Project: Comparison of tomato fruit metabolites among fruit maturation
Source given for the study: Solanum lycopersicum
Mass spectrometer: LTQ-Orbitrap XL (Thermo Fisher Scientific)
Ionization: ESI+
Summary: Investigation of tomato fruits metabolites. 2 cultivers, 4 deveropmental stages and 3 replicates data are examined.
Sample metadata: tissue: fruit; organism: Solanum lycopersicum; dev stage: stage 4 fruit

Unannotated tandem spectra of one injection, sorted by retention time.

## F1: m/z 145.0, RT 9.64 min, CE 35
mz 144.7 | height 999
mz 96.9 | height 1

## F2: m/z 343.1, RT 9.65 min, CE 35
mz 342.9 | height 184
mz 324.6 | height 999
mz 180.7 | height 112
mz 162.7 | height 96

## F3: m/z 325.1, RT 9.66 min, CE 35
mz 324.7 | height 999
mz 306.7 | height 27
mz 288.6 | height 38
mz 162.7 | height 302

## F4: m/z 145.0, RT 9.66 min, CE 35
mz 144.7 | height 999

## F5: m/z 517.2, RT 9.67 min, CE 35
mz 517.0 | height 43
mz 498.6 | height 20
mz 354.7 | height 294
mz 324.5 | height 999
mz 162.6 | height 388

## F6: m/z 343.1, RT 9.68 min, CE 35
mz 342.9 | height 167
mz 324.6 | height 999
mz 180.8 | height 119
mz 162.7 | height 89

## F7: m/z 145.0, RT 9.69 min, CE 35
mz 144.8 | height 999
mz 115.9 | height 1

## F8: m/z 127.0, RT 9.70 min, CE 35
mz 108.9 | height 999
mz 100.9 | height 972

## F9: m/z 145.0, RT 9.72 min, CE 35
mz 144.7 | height 999
mz 103.9 | height 1

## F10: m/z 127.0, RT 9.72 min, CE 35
mz 126.7 | height 999

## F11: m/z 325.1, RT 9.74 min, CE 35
mz 324.7 | height 999
mz 306.8 | height 17
mz 288.6 | height 10
mz 162.7 | height 279

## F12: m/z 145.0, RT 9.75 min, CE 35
mz 144.7 | height 999
mz 135.0 | height 1

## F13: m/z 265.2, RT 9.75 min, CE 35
mz 264.8 | height 999

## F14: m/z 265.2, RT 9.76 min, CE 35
mz 264.8 | height 999

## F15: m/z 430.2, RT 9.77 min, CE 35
mz 412.3 | height 347
mz 411.4 | height 54
mz 324.6 | height 253
mz 250.6 | height 999
mz 162.7 | height 89
mz 144.7 | height 25

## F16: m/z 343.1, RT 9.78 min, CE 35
mz 342.8 | height 424
mz 324.6 | height 999
mz 180.7 | height 135
mz 162.7 | height 94

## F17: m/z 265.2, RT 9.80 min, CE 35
mz 264.8 | height 999

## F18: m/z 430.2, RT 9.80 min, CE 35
mz 412.3 | height 347
mz 411.5 | height 43
mz 410.9 | height 25
mz 324.7 | height 207
mz 324.1 | height 29
mz 250.6 | height 999
mz 162.7 | height 97
mz 144.7 | height 30

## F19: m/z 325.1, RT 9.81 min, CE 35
mz 306.8 | height 182
mz 288.5 | height 323
mz 270.8 | height 63
mz 162.7 | height 999

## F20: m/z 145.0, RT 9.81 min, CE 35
mz 144.7 | height 999

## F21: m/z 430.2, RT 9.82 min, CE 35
mz 412.3 | height 418
mz 411.4 | height 45
mz 324.5 | height 271
mz 250.6 | height 999
mz 250.0 | height 182
mz 162.7 | height 109
mz 144.6 | height 41

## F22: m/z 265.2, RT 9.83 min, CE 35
mz 264.8 | height 999

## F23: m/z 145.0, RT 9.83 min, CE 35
mz 144.7 | height 999

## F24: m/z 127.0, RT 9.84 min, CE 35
mz 126.6 | height 999

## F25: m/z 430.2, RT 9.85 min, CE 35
mz 412.4 | height 312
mz 411.6 | height 66
mz 411.0 | height 30
mz 324.7 | height 233
mz 250.6 | height 999
mz 162.6 | height 108
mz 144.7 | height 25

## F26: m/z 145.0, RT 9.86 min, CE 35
mz 144.7 | height 999

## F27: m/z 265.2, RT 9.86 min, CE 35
mz 264.8 | height 999

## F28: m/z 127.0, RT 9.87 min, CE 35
mz 126.7 | height 999

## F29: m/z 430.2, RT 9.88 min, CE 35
mz 412.3 | height 377
mz 410.9 | height 27
mz 324.6 | height 216
mz 250.5 | height 999
mz 162.7 | height 86
mz 144.7 | height 26

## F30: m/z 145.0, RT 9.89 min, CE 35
mz 144.7 | height 999
